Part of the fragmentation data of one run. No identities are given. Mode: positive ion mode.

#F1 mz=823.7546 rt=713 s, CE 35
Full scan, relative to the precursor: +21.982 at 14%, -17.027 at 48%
major (15-50%): m/z 95.085,96.089,147.942,156.802,173.222,174.221
dominant (above 50% of base peak): m/z 525.956,552.496,578.514,659.268,797.891

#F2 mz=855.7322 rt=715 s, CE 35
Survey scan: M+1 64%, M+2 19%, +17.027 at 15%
minor (4-15%): m/z 160.075,165.090
dominant (above 50% of base peak): m/z 427.368

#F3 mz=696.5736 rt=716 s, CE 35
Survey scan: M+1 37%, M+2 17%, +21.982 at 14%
trace (below 4%): m/z 81.070,89.059,326.214,366.086,512.291,527.072
dominant (above 50% of base peak): m/z 696.573

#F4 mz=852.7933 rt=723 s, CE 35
dominant (above 50% of base peak): m/z 95.085,107.085,109.011,109.100,123.912,128.833,149.949,402.373,475.519,682.053

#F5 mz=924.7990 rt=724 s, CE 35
major (15-50%): m/z 95.085,133.086,139.944,149.132,152.908,165.028,177.112,196.965,285.095,311.941,426.348,454.213,517.739,579.526,601.518
dominant (above 50% of base peak): m/z 165.090,599.501,627.534

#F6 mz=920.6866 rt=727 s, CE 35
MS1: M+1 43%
major (15-50%): m/z 109.100,124.098,159.994,270.096,287.736,299.898,304.290,393.811,407.785,459.918
dominant (above 50% of base peak): m/z 133.085,165.091,447.383,448.387

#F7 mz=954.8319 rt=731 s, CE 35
dominant (above 50% of base peak): m/z 174.109,369.350,369.398,377.151,399.267,416.093,430.756,459.117,680.058,729.121,752.715

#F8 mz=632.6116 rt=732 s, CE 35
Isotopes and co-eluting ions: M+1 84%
trace (below 4%): m/z 89.060,101.047,121.067,133.085,144.020,198.152,238.048,242.170,422.077
dominant (above 50% of base peak): m/z 632.612

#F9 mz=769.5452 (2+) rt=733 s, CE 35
minor (4-15%): m/z 175.096,265.163,341.342,353.217,511.413,653.757,916.568,1030.666,1212.877
major (15-50%): m/z 173.455,221.137,385.366,761.031,761.533,769.547
dominant (above 50% of base peak): m/z 133.085,173.464,177.112

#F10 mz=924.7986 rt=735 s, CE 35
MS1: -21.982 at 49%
minor (4-15%): m/z 109.101,131.085,261.011
major (15-50%): m/z 95.085,105.070,119.085,121.101,123.116,133.085,165.091,203.788,284.969,575.503,627.534
dominant (above 50% of base peak): m/z 577.518,603.534,625.518,651.534

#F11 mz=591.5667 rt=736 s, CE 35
trace (below 4%): m/z 79.888,86.003,182.920,205.054,222.079,588.590
dominant (above 50% of base peak): m/z 591.568

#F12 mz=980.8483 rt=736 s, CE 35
major (15-50%): m/z 98.896,108.886,117.864,130.911,147.966,165.091,213.074,278.171,360.813,500.055,560.586,569.897
dominant (above 50% of base peak): m/z 369.351,980.837

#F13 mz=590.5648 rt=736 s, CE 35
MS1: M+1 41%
trace (below 4%): m/z 83.028,83.927,89.060,114.871,168.110,198.111,238.184,349.977
dominant (above 50% of base peak): m/z 590.565

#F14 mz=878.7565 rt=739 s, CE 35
minor (4-15%): m/z 133.086,167.096,206.126,429.372,432.382,807.795,815.799,861.614
major (15-50%): m/z 430.376,431.379
dominant (above 50% of base peak): m/z 165.091,166.094

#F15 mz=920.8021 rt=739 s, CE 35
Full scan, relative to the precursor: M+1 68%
minor (4-15%): m/z 430.376,447.383
dominant (above 50% of base peak): m/z 165.091,429.372

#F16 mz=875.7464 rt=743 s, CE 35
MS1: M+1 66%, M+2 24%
minor (4-15%): m/z 205.122,576.506,577.508,605.542
major (15-50%): m/z 166.094,429.372,430.376
dominant (above 50% of base peak): m/z 165.091

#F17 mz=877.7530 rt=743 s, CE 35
minor (4-15%): m/z 177.112,205.122,432.382,438.372,577.508,578.513,579.516,605.542,679.414,679.846,861.621
major (15-50%): m/z 133.085,167.096,429.373,430.376,431.379
dominant (above 50% of base peak): m/z 165.091,166.094

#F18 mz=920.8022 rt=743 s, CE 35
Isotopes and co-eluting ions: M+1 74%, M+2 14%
minor (4-15%): m/z 205.122,430.375,447.382
dominant (above 50% of base peak): m/z 165.091,429.372

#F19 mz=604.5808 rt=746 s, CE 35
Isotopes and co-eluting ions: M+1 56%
trace (below 4%): m/z 194.021,207.102,264.268
dominant (above 50% of base peak): m/z 604.580

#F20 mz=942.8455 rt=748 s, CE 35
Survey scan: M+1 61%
major (15-50%): m/z 98.094
dominant (above 50% of base peak): m/z 345.915,435.127,467.389,570.450,762.375,790.449,942.836

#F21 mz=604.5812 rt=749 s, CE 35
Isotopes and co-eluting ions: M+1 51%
trace (below 4%): m/z 82.005,116.103,123.008,177.126,197.096,264.267,431.982,518.281
dominant (above 50% of base peak): m/z 604.580

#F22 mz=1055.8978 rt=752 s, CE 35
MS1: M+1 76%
minor (4-15%): m/z 320.136,758.614
major (15-50%): m/z 271.096,319.132,337.143,365.138,366.142,375.196,376.199,393.206,422.204,478.266,533.325,534.329,785.606
dominant (above 50% of base peak): m/z 421.201,477.263,786.609

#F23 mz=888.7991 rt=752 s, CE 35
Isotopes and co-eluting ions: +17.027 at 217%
minor (4-15%): m/z 95.085,121.101,133.085,165.090,349.107,371.764,443.352,449.961,460.360,498.904,575.504,591.536,629.550,721.554,858.671
major (15-50%): m/z 603.533,617.549
dominant (above 50% of base peak): m/z 589.518

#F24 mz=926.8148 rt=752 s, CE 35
minor (4-15%): m/z 95.085,109.101,119.085,121.101,127.125,135.117,289.252,303.955,446.367,471.246,631.564,709.456,909.791
major (15-50%): m/z 599.502,601.518
dominant (above 50% of base peak): m/z 603.533,627.533,629.549

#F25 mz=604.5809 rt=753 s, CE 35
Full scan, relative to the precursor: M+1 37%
trace (below 4%): m/z 173.463
dominant (above 50% of base peak): m/z 604.581

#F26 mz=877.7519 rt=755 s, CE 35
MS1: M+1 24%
minor (4-15%): m/z 167.096,577.513,578.520
major (15-50%): m/z 166.094,429.373,430.377,431.380
dominant (above 50% of base peak): m/z 165.091

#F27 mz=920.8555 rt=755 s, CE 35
minor (4-15%): m/z 205.122
major (15-50%): m/z 429.372
dominant (above 50% of base peak): m/z 165.091

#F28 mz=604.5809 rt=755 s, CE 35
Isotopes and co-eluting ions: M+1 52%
major (15-50%): m/z 77.010,77.976,87.044,195.210,211.846,281.691
dominant (above 50% of base peak): m/z 89.059,133.086

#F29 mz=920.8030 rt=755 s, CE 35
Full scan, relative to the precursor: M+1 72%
minor (4-15%): m/z 205.122
dominant (above 50% of base peak): m/z 165.091,429.372

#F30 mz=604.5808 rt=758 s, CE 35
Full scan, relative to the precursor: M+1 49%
trace (below 4%): m/z 173.457
dominant (above 50% of base peak): m/z 604.580

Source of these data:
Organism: Homo sapiens
MS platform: Obitrap ID-X Tribrid
Clinical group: deceased body donor
Method: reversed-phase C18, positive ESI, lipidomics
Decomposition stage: Skeletonised
Material: tibial bone
Time: 219 days post-mortem
Data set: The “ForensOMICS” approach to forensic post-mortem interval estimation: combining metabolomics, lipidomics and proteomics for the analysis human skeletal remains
